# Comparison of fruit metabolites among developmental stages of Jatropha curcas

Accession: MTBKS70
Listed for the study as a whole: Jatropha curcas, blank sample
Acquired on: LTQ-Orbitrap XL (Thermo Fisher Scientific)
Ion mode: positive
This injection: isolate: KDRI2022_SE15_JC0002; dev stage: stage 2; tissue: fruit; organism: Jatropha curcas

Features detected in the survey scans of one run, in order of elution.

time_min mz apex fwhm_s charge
18.31 1182.351 1.8e5 12 1
18.31 725.207 1.3e5 8 1
18.31 607.123 9.6e4 13 1
18.31 600.192 7.6e4 13 -
18.31 339.559 7.5e4 14 2
18.31 408.180 7.5e4 7 -
18.31 583.149 6.9e4 10 -
18.31 583.186 6.3e4 12 -
18.33 1144.132 3.1e5 8 1
18.33 392.191 1.5e5 8 -
18.33 427.255 8.1e4 15 1
18.36 579.149 4.7e5 8 1
18.36 436.217 4.2e5 8 1
18.36 318.202 2.6e5 10 1
18.36 419.191 1.9e5 8 1
18.36 213.112 9.2e4 8 -
18.36 288.191 8.1e4 8 -
18.36 443.149 7.8e4 8 -
18.39 344.134 2.5e5 10 1
18.39 360.213 2.3e5 7 1
18.39 1020.261 1.3e5 8 1
18.42 295.165 5.4e5 8 1
18.42 332.218 4.6e5 8 -
18.42 983.063 4.1e5 13 1
18.42 1170.111 1.6e5 10 1
18.42 741.202 1.1e5 8 1
18.42 1031.266 7.0e4 10 1
18.42 373.244 6.4e4 8 -
18.44 400.217 9.9e4 7 -
18.44 537.081 7.6e4 10 -
18.44 904.214 7.1e4 7 -
18.47 165.054 3.0e5 7 1
18.47 138.055 2.1e5 10 -
18.47 938.292 8.8e4 10 1
18.47 204.136 7.3e4 7 -
18.50 867.213 3.2e5 10 1
18.50 209.544 1.8e5 15 2
18.50 353.663 1.8e5 7 2
18.50 822.245 1.8e5 10 1
18.50 190.050 9.8e4 8 -
18.50 979.465 8.4e4 13 2
18.50 207.101 7.8e4 11 -
18.50 758.287 7.4e4 7 -
18.53 701.165 6.6e5 10 1
18.53 694.234 6.5e5 10 1
18.53 356.134 5.6e5 10 1
18.53 1039.266 3.8e5 8 1
18.53 192.069 3.0e5 8 1
18.53 358.081 2.0e5 12 2
18.53 677.207 1.9e5 10 1
18.53 1006.210 1.6e5 12 1
18.53 377.063 1.5e5 10 1
18.53 527.131 1.3e5 8 2
18.53 951.073 1.1e5 13 1
18.53 384.165 1.0e5 8 -
18.53 696.181 9.1e4 8 -
18.55 361.089 2.7e5 12 1
18.55 699.189 1.6e5 10 1
18.55 339.118 1.6e5 12 1
18.55 230.057 1.1e5 13 -
18.55 507.212 8.5e4 10 -
18.55 339.126 6.7e4 10 -
18.55 147.041 6.6e4 5 -
18.58 408.180 1.2e5 8 -
18.58 201.112 9.6e4 10 -
18.58 339.086 7.1e4 10 -
18.58 218.549 7.0e4 13 -
18.58 380.191 6.8e4 10 -
18.61 389.239 2.7e5 9 -
18.61 288.191 2.4e5 9 -
18.61 500.307 1.9e5 7 1
18.61 263.139 1.3e5 47 -
18.64 668.109 1.7e5 21 1
18.64 967.104 1.3e5 11 1
18.67 302.207 4.7e5 7 1
18.67 102.128 2.9e5 13 1
18.67 651.082 2.6e5 27 -
18.67 307.092 1.6e5 9 1
18.67 1002.142 1.3e5 11 1
18.67 1155.276 9.6e4 9 1
18.67 995.136 9.6e4 11 1
18.67 935.078 7.1e4 38 1
18.70 611.160 3.3e5 14 1
18.70 153.127 2.5e5 8 -
18.70 952.105 1.5e5 11 -
18.70 989.129 1.2e5 35 1
18.70 351.201 7.6e4 8 -
18.70 333.190 7.3e4 8 -
18.70 276.134 6.6e4 8 -
18.73 134.987 1.5e5 52 -
18.73 445.265 1.5e5 7 1
18.73 767.872 1.2e5 7 2
18.76 185.081 6.5e4 11 -
18.76 541.615 6.3e4 31 -
18.79 953.089 3.9e5 29 1
18.79 209.117 2.4e5 15 1
18.79 265.154 2.2e5 9 -
18.79 893.213 2.2e5 9 1
18.79 867.213 7.9e4 9 1
18.79 652.086 6.6e4 31 1
